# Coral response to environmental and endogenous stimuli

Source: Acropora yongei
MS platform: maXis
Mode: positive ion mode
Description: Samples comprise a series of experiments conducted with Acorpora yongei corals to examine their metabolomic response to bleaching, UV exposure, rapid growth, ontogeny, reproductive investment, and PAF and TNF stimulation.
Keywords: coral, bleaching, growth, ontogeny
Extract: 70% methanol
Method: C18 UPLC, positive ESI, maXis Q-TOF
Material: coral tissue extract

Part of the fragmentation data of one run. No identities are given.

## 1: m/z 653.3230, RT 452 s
153.067;44
162.993;42
197.134;38
235.154;37
243.954;58
273.143;37
279.161;38
314.189;39
329.161;39
338.199;36
366.917;49
402.954;39
423.258;40
467.392;45
531.332;58
575.309;70
576.317;44
593.317;100
594.321;54
595.367;52
635.323;67
636.347;58

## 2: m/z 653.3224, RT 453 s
107.965;18
119.088;24
145.112;22
147.114;17
244.119;21
283.870;17
420.859;18
515.322;19
531.322;22
547.313;17
553.346;21
558.301;21
561.280;31
574.823;19
575.305;100
576.315;23
577.326;18
593.326;19
594.317;31
609.354;22
635.333;75
636.338;26

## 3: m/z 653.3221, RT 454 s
132.999;37
193.104;27
226.955;35
231.117;27
243.943;28
341.164;28
353.174;30
403.324;26
406.173;35
447.269;30
469.246;27
533.318;26
575.313;100
576.314;40
576.347;29
591.325;26
593.346;27
609.240;28
626.599;36
632.782;30
635.337;52
650.409;35

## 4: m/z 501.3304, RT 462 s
90.973;78
123.041;96
143.105;62
158.963;67
198.921;86
211.024;63
242.914;60
302.881;53
302.930;73
305.154;60
309.134;70
351.208;90
354.876;63
373.161;55
378.342;55
396.846;100
403.298;63
407.843;73
445.321;73
456.324;75
471.899;74
499.225;58

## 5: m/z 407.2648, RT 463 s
109.104;16
111.043;12
127.111;13
133.987;19
169.046;39
180.070;10
199.019;11
203.142;14
211.098;16
211.984;15
281.171;46
281.207;13
282.170;13
283.182;17
292.906;9
294.024;15
295.153;100
296.156;29
331.248;12
363.206;20
387.176;11
405.282;16

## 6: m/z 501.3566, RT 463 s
132.987;80
135.005;75
151.074;63
158.962;86
181.087;78
218.916;95
223.087;89
236.021;75
257.180;100
284.883;68
313.205;82
333.203;71
353.273;80
362.250;60
369.185;75
369.896;77
371.199;83
415.194;86
423.254;62
431.069;69
445.320;75
498.194;63

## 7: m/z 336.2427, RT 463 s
132.987;9
152.106;6
153.084;12
163.061;11
182.122;8
209.112;9
224.127;100
225.130;17
237.111;7
242.926;10
269.961;7
276.891;6
277.140;5
279.131;7
294.905;9
330.915;9

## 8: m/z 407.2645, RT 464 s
141.093;27
149.024;32
165.088;23
169.046;37
209.082;39
224.908;23
237.105;25
245.000;16
281.171;46
282.694;10
292.893;27
295.152;100
296.090;11
296.151;51
300.355;12
313.287;26
329.190;23
339.888;14
347.299;22
348.227;21
349.190;18
359.842;13

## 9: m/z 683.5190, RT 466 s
123.041;6
210.120;8
217.112;10
221.181;7
267.121;6
272.939;13
288.918;11
299.145;6
307.149;6
347.886;8
351.253;7
352.963;6
353.268;100
354.269;22
354.416;10
355.292;6
357.246;8
475.282;7
491.824;8
504.728;6
518.870;7
574.723;9

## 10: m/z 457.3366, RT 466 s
142.936;84
178.028;66
222.904;64
229.193;68
230.968;54
261.135;88
289.148;81
293.125;62
295.192;62
296.196;74
303.165;74
313.202;74
314.214;91
331.180;54
331.222;57
332.220;74
337.120;80
347.251;68
401.315;77
411.331;54
415.235;61
417.262;100

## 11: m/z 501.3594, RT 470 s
135.005;100
158.963;89
213.119;70
214.910;96
221.136;71
226.951;86
281.167;93
288.918;98
295.156;79
304.879;64
330.868;68
343.184;66
372.915;84
374.208;96
390.335;82
397.171;70
455.143;84
455.304;77
490.218;71
493.276;77
497.755;89
499.310;66

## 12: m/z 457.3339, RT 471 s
131.986;60
195.097;72
254.917;80
277.210;48
279.158;98
287.084;62
289.176;62
291.230;98
305.175;55
314.207;92
317.390;80
319.179;67
338.188;80
338.887;65
345.244;92
347.132;52
348.361;75
368.200;67
390.878;67
419.292;65
455.185;55
455.231;100

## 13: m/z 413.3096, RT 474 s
90.976;64
115.077;100
123.038;81
163.148;74
165.091;82
175.143;73
194.936;64
236.943;71
274.879;56
282.878;61
328.866;77
338.239;92
343.213;56
344.128;100
344.730;79
349.171;66
359.250;61
368.158;68
372.159;98
396.259;61
411.246;60
411.303;79

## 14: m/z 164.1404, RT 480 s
107.078;17
109.077;20
116.933;15
120.077;10
133.074;20
134.099;53
135.107;100
143.945;8
148.117;25
149.118;11
162.128;11

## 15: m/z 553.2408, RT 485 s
137.057;81
163.120;84
166.100;63
207.102;57
210.120;59
213.055;91
221.121;57
235.106;77
246.963;70
253.140;81
260.948;84
262.926;100
293.142;70
305.878;59
320.215;57
362.861;59
404.122;60
419.192;87
434.780;71
439.219;76
487.266;61
550.293;71

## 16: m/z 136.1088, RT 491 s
92.050;10
104.050;13
106.064;11
118.067;11
120.081;36
121.089;100
134.096;23

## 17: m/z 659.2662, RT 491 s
222.120;49
249.035;49
251.084;49
260.974;86
268.150;65
294.941;73
309.162;52
311.093;55
312.038;86
328.906;52
329.162;66
336.179;83
344.923;74
395.935;51
400.375;55
411.986;74
432.849;65
458.065;57
566.713;100
598.812;64
639.225;51
657.549;57

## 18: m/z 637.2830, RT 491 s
100.127;13
147.117;21
158.967;13
221.071;11
226.950;43
240.048;12
289.146;14
294.937;13
295.106;11
337.037;11
380.300;13
387.248;11
393.084;25
394.091;21
465.317;12
469.021;13
469.117;14
525.181;23
526.195;11
581.242;100
582.241;60
583.255;18

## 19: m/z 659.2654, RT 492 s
158.966;73
177.092;81
218.917;100
267.177;54
271.127;81
299.122;50
349.201;54
357.295;51
372.920;53
400.227;47
419.823;49
434.901;49
453.824;82
460.278;80
461.363;74
524.338;50
527.323;76
554.045;61
563.311;53
573.341;50
599.303;72
657.370;69

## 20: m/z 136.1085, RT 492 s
91.056;15
93.069;14
105.061;10
108.086;10
116.067;9
117.071;17
119.075;8
120.082;80
120.129;5
121.088;100
122.091;28
124.085;11
130.905;5
134.098;45

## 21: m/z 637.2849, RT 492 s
189.164;14
209.079;15
226.948;31
249.161;16
250.189;19
253.100;19
260.997;18
276.932;20
337.020;16
393.077;22
394.100;16
463.267;20
516.163;15
525.173;28
576.834;14
581.243;100
582.247;64
583.257;16
584.250;20
586.530;13
622.242;14
635.432;16

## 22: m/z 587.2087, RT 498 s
138.067;57
183.063;44
197.112;50
270.145;48
280.157;50
294.933;46
315.164;45
366.860;50
421.258;45
440.199;48
455.238;53
500.220;52
511.202;45
513.225;84
527.205;100
528.219;48
530.370;44
543.235;79
544.245;75
544.445;46
554.109;50
570.199;48

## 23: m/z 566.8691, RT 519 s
124.047;27
128.063;20
158.964;33
167.030;18
193.090;29
209.080;17
226.953;100
279.169;17
362.923;28
366.225;25
373.239;26
385.229;18
392.230;20
394.171;24
404.815;25
425.244;21
428.129;27
497.233;19
501.270;18
503.402;21
534.762;26
565.141;17

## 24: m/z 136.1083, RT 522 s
93.063;12
94.072;14
105.944;9
106.065;16
108.079;15
115.057;16
118.066;19
119.066;19
120.082;97
121.088;100
122.078;16
123.078;7
132.077;10
134.098;20

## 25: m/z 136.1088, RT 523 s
91.056;12
106.065;38
113.087;13
117.064;13
118.065;4
119.065;11
120.081;54
121.089;100
122.093;15
124.078;9
134.097;24
136.112;56

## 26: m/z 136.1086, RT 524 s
92.060;8
95.084;6
102.048;10
106.065;11
107.067;8
118.065;6
120.081;34
121.090;100
122.091;13
132.962;7
134.096;45

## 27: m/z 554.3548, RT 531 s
123.043;94
137.062;61
144.074;100
158.968;61
200.952;67
262.926;70
282.902;82
308.948;59
309.158;91
336.919;65
347.144;89
352.891;65
363.286;59
405.203;71
418.177;73
423.238;59
445.342;74
489.368;62
513.016;62
515.308;79
528.982;94
551.279;59

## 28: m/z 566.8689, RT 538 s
132.084;15
133.079;17
133.102;16
158.039;11
158.964;23
173.126;11
198.094;15
210.085;15
226.950;100
233.117;14
293.176;13
294.937;12
297.691;12
347.236;14
362.937;14
365.246;11
429.167;16
430.913;16
449.256;12
473.319;12
508.222;17
565.315;15

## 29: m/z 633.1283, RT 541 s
123.043;19
158.963;30
161.070;18
165.124;23
226.951;100
275.163;18
277.140;20
306.100;18
311.138;23
325.159;18
330.239;22
334.211;18
335.290;26
357.156;20
362.930;23
399.212;18
405.211;22
421.811;23
433.266;17
452.760;19
519.287;21
603.500;18

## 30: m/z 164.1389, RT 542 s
107.056;13
119.058;13
120.078;28
121.097;18
122.085;11
131.073;17
133.088;5
134.097;74
135.104;100
136.106;14
146.097;11
147.090;11
148.115;13
149.119;52
150.122;9
162.133;11
164.143;14

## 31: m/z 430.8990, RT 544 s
56.049;4
90.977;15
157.010;17
158.853;6
158.966;100
159.202;8
159.969;14
176.976;17
185.894;7
211.103;10
226.952;29
277.911;17
278.907;14
311.301;13
319.131;11
369.267;16
429.181;8
429.313;5

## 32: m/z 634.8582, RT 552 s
145.091;14
158.966;33
179.031;14
200.948;16
226.954;100
227.188;17
236.145;13
262.120;15
263.142;14
264.134;13
267.070;13
277.138;16
294.936;19
295.116;29
298.257;25
305.214;15
359.251;13
366.926;14
492.840;16
497.241;16
538.269;15
546.813;13

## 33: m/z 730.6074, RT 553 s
158.968;10
200.959;14
226.951;15
285.058;9
307.991;9
319.190;9
324.843;7
357.280;8
360.325;12
393.298;100
394.254;8
394.303;65
395.313;18
412.919;8
413.267;13
416.871;7
417.916;8
437.190;8
451.393;8
456.843;8
457.839;10
474.918;9

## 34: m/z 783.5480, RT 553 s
158.962;5
393.299;100
394.300;21
413.266;59
414.272;20
415.267;6

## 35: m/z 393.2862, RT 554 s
121.027;10
149.025;100
149.182;7
150.027;14
167.036;18
168.040;10
226.957;10
281.173;14
291.162;9
305.245;10
333.149;9
356.964;15

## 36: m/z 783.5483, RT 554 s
393.298;100
394.300;19
395.305;6
413.266;52
414.269;7

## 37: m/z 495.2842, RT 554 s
158.963;100
200.950;24
211.084;36
226.953;70
271.901;29
305.126;29
311.855;22
337.800;22
359.031;15
381.185;25
381.309;28
393.227;20
486.537;18
486.923;13
492.512;23
493.321;36
493.361;29

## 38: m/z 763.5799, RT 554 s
184.075;4
226.948;6
249.164;4
353.922;4
362.942;4
391.288;5
393.298;100
394.303;22
395.305;11
420.884;5
443.240;4

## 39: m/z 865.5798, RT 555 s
200.954;10
226.958;50
243.942;11
281.945;10
286.980;14
293.953;11
294.934;11
388.858;10
391.290;9
393.295;74
393.760;13
394.298;15
410.262;10
413.265;21
458.870;9
472.907;10
495.297;100
496.303;23
497.306;16
499.555;9
524.843;11
627.798;10

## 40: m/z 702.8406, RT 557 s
90.986;12
158.965;18
158.984;12
226.952;100
278.989;12
282.042;12
290.914;15
292.914;14
294.939;24
329.151;14
358.941;18
362.923;19
363.931;14
365.886;16
378.904;15
393.293;16
399.232;14
430.839;17
499.302;14
499.831;16
563.382;16
646.860;13

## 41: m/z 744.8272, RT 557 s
200.952;100
201.956;20
218.946;20
226.951;65
227.966;26
265.976;20
268.936;22
270.988;20
272.003;25
294.947;21
306.892;24
320.860;21
336.929;57
354.157;21
362.934;34
381.302;19
401.951;21
404.918;22
406.940;21
430.298;23
473.150;25
482.284;19

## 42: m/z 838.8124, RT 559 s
158.967;13
226.950;29
294.937;13
296.936;10
362.929;45
363.933;12
379.287;10
404.895;14
420.884;12
430.917;100
431.929;15
446.876;14
478.093;11
497.076;10
498.894;13
567.878;14
569.240;13
569.876;11
635.807;11
647.583;11
670.651;13
836.495;12

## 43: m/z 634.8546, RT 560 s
143.010;12
149.097;11
151.143;12
158.964;23
159.964;13
177.124;14
200.952;14
226.952;100
227.954;25
249.173;11
259.212;12
265.095;13
293.176;11
295.241;17
333.240;15
366.906;11
409.219;11
414.830;12
440.241;14
448.392;12
482.131;11
633.327;14

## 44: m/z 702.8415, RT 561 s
90.976;16
158.969;15
226.954;100
236.141;17
291.900;16
292.910;14
294.943;13
295.944;14
297.008;13
347.184;13
352.889;16
362.925;40
362.962;21
367.287;13
379.927;17
414.267;14
419.240;14
430.913;24
437.202;13
487.442;17
490.880;13
700.444;16

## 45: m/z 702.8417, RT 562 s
158.963;16
192.115;17
226.951;100
227.966;12
294.939;28
303.231;11
343.128;12
345.211;12
362.928;18
363.294;11
365.935;15
366.906;12
377.097;14
410.012;12
430.914;21
432.873;12
482.288;14
499.271;14
518.874;14
558.414;12
598.392;15
623.413;16

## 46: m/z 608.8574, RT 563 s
121.106;23
129.991;17
198.125;17
200.954;100
216.140;18
226.957;55
239.096;21
243.942;20
249.139;18
249.162;18
265.968;18
268.940;24
270.977;17
279.199;17
306.909;17
333.244;17
336.929;38
337.929;17
339.148;17
355.819;18
379.121;24
561.527;20

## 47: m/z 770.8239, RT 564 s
90.976;14
135.001;9
156.948;11
158.967;9
184.070;11
200.948;15
226.951;100
227.960;14
234.914;9
362.928;33
364.114;9
430.914;20
431.926;12
471.278;10
476.307;9
498.902;15
522.012;10
550.869;16
569.435;9
578.556;9
735.758;10
768.537;10

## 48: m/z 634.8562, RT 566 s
158.966;29
179.066;9
226.952;100
227.953;8
228.961;11
232.911;7
251.166;8
257.967;7
293.139;8
294.943;14
298.929;8
336.930;6
340.164;7
340.902;10
357.160;8
362.854;13
362.931;10
377.240;8
408.909;7
523.481;7
553.407;9
578.484;7

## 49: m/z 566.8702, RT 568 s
124.045;8
158.967;62
160.841;8
174.020;9
226.953;100
227.962;6
228.956;9
238.957;10
252.859;7
262.974;7
294.862;8
294.941;7
310.925;11
322.985;7
362.938;8
363.913;9
365.193;7
367.822;8
371.258;7
377.194;8
386.880;7
471.420;6

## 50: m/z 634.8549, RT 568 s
158.961;41
226.952;100
227.953;15
235.127;14
243.939;13
263.120;13
268.962;14
270.243;13
294.936;22
299.125;14
320.878;13
354.195;11
362.862;12
363.947;12
367.147;17
377.159;12
394.285;14
475.408;12
488.858;11
561.876;14
586.554;14
632.290;12

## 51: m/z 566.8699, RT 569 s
150.090;9
158.965;44
162.141;8
192.927;7
200.959;12
226.953;100
227.959;20
232.101;8
237.106;8
261.183;8
280.894;9
294.941;10
298.922;8
321.170;7
362.858;7
368.895;15
371.116;10
429.840;7
507.370;8
564.573;12
565.276;9
565.358;7

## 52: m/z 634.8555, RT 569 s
150.128;10
151.138;11
158.966;31
175.030;8
226.952;100
227.953;22
228.957;6
263.120;9
294.941;15
295.098;7
296.933;7
362.869;9
362.929;16
387.263;8
430.843;9
430.901;9
430.930;7
432.923;9
509.403;10
524.812;7
556.333;7
633.161;9

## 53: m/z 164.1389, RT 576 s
91.062;8
94.064;9
105.055;11
107.074;8
108.079;10
109.087;9
110.064;8
115.055;22
119.073;12
120.082;27
121.086;8
134.096;53
134.118;18
135.105;100
136.110;32
145.071;8
146.080;9
146.097;12
148.112;35
149.119;44
150.122;10
151.099;11

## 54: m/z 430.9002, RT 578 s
90.977;12
158.964;100
159.961;14
160.972;8
191.003;11
224.106;12
226.954;18
227.050;8
228.998;12
239.099;10
311.297;24
312.232;6
312.309;17
317.139;13
390.324;7
426.813;6
426.903;10
429.250;18
429.317;12

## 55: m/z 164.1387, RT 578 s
100.957;12
106.064;9
117.069;13
120.081;26
121.089;27
134.097;66
134.149;11
135.105;100
136.108;27
146.097;12
148.114;30
149.120;16

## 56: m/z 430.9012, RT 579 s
90.977;14
140.961;6
158.965;100
159.117;5
226.952;39
227.954;11
230.929;9
231.171;8
238.813;7
249.079;10
249.155;16
249.177;11
293.210;7
295.224;12
302.248;8
310.798;14
312.295;11
359.254;11
428.339;11
429.176;9
429.283;10
429.322;16

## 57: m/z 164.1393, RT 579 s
106.065;6
116.970;7
119.074;9
120.080;15
120.977;8
121.088;22
122.090;7
133.077;6
134.097;66
135.105;100
135.158;7
136.109;23
146.099;10
147.087;8
148.113;21
149.118;33
150.128;11
151.097;11

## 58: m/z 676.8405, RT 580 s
200.952;100
226.955;32
238.997;17
263.107;14
268.950;29
272.772;16
280.904;15
284.165;15
304.154;17
305.179;16
322.863;20
336.931;48
337.941;30
378.951;14
388.890;15
404.935;24
405.861;15
430.913;17
442.864;15
474.277;20
474.957;15
476.390;15

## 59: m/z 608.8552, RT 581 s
129.988;11
132.989;9
135.000;22
200.954;100
200.990;12
202.956;9
212.101;9
226.950;13
250.875;14
251.124;13
252.865;10
265.951;9
268.940;11
283.260;10
288.242;9
336.933;20
347.251;9
360.171;9
463.828;9
543.313;10
543.471;9
594.843;9

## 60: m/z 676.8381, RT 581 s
158.963;20
177.082;17
200.953;100
201.964;16
208.105;16
210.088;14
226.954;42
228.973;14
243.013;15
265.971;26
267.964;14
270.981;22
305.147;16
310.928;16
336.928;86
405.928;15
406.915;17
447.903;14
448.914;14
472.893;15
547.878;14
549.169;14
